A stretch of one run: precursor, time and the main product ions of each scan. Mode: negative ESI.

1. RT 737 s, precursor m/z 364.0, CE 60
[159.0, 100]; [307.1, 71]; [349.2, 47]; [92.9, 36]; [103.0, 20]; [115.3, 15]; [145.9, 15]; [297.2, 15]; [160.0, 15]; [227.0, 14]; [105.7, 12]; [161.0, 11]; [93.4, 11]; [115.3, 10]; [115.2, 10]; [228.9, 10]; [77.2, 9]; [101.3, 9]; [105.6, 9]; [77.2, 8]; [66.0, 7]

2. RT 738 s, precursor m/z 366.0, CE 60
[307.1, 100]; [349.2, 57]; [92.9, 46]; [103.0, 45]; [94.9, 25]; [115.3, 23]; [297.2, 22]; [145.9, 20]; [105.7, 17]; [115.3, 16]; [161.0, 16]; [115.2, 16]; [101.3, 15]; [93.4, 14]; [160.0, 14]; [77.2, 14]; [93.3, 14]; [105.0, 14]; [77.1, 13]; [145.9, 13]; [105.6, 13]; [77.2, 13]

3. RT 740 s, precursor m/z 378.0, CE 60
[175.0, 100]; [105.0, 32]; [311.2, 16]; [113.0, 10]; [115.3, 6]; [145.9, 6]; [103.0, 5]; [115.3, 5]; [242.9, 5]; [105.7, 5]; [77.2, 5]; [93.4, 5]; [115.2, 4]

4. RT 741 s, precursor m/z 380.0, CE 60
[175.0, 100]; [311.2, 15]; [245.0, 15]; [145.9, 5]; [242.9, 5]; [115.3, 5]; [105.7, 4]

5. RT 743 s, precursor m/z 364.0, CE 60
[159.0, 100]; [307.1, 73]; [349.2, 48]; [92.9, 28]; [103.0, 26]; [297.2, 15]; [145.9, 14]; [115.3, 13]; [227.0, 12]; [161.0, 12]; [160.0, 11]; [115.3, 10]; [228.9, 9]; [93.4, 9]; [105.7, 9]; [77.2, 8]; [93.4, 8]; [115.2, 8]; [77.2, 8]; [101.3, 8]; [101.3, 7]; [105.6, 7]

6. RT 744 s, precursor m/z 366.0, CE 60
[307.1, 100]; [349.2, 60]; [103.0, 45]; [92.9, 44]; [94.9, 26]; [145.9, 22]; [297.2, 21]; [115.3, 21]; [161.0, 18]; [105.7, 17]; [93.4, 14]; [105.0, 14]; [115.3, 13]; [115.2, 12]; [160.0, 12]; [77.2, 12]; [101.3, 12]; [228.9, 12]; [77.2, 11]; [101.3, 11]; [101.3, 11]; [93.4, 10]

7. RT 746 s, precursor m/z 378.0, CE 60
[175.0, 100]; [105.0, 33]; [311.2, 14]; [113.0, 10]; [115.3, 7]; [103.0, 7]; [145.9, 6]; [105.7, 6]; [93.4, 5]; [242.9, 5]; [77.2, 5]; [115.3, 4]; [115.2, 4]; [172.9, 4]

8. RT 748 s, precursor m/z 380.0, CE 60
[175.0, 100]; [245.0, 15]; [311.2, 14]; [115.3, 5]; [145.9, 5]; [105.7, 4]; [242.9, 4]

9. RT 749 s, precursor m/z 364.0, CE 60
[159.0, 100]; [307.1, 79]; [349.2, 56]; [92.9, 35]; [103.0, 29]; [297.2, 19]; [145.9, 15]; [160.0, 14]; [115.3, 14]; [227.0, 12]; [115.3, 12]; [228.9, 12]; [105.7, 11]; [161.0, 11]; [145.9, 10]; [77.2, 10]; [93.4, 9]; [115.2, 9]; [101.3, 9]; [105.6, 9]; [77.1, 9]; [105.7, 8]

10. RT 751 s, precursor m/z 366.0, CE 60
[307.1, 100]; [349.2, 62]; [103.0, 46]; [92.9, 44]; [94.9, 26]; [145.9, 20]; [115.3, 20]; [297.2, 18]; [228.9, 16]; [161.0, 15]; [105.7, 15]; [93.4, 13]; [115.3, 13]; [160.0, 13]; [101.3, 13]; [308.1, 12]; [77.2, 12]; [93.4, 12]; [115.2, 11]; [105.7, 11]; [77.2, 10]; [105.0, 9]

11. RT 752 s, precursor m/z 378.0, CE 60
[175.0, 100]; [105.0, 35]; [311.2, 16]; [113.0, 9]; [115.3, 6]; [145.9, 6]; [103.0, 6]; [105.7, 5]; [93.4, 4]; [172.9, 4]; [115.3, 4]

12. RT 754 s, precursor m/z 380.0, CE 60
[175.0, 100]; [311.2, 15]; [245.0, 14]; [115.3, 6]; [145.9, 6]; [242.9, 5]; [93.4, 5]; [147.0, 4]; [105.7, 4]; [115.3, 4]; [101.3, 4]

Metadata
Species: Homo sapiens
Acquired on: Thermo Scientific LTQ Orbitrap XL
This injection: material: serum; method: S1P LC-MS/MS; clinical group: non-ARDS control; factor: Control
Dataset: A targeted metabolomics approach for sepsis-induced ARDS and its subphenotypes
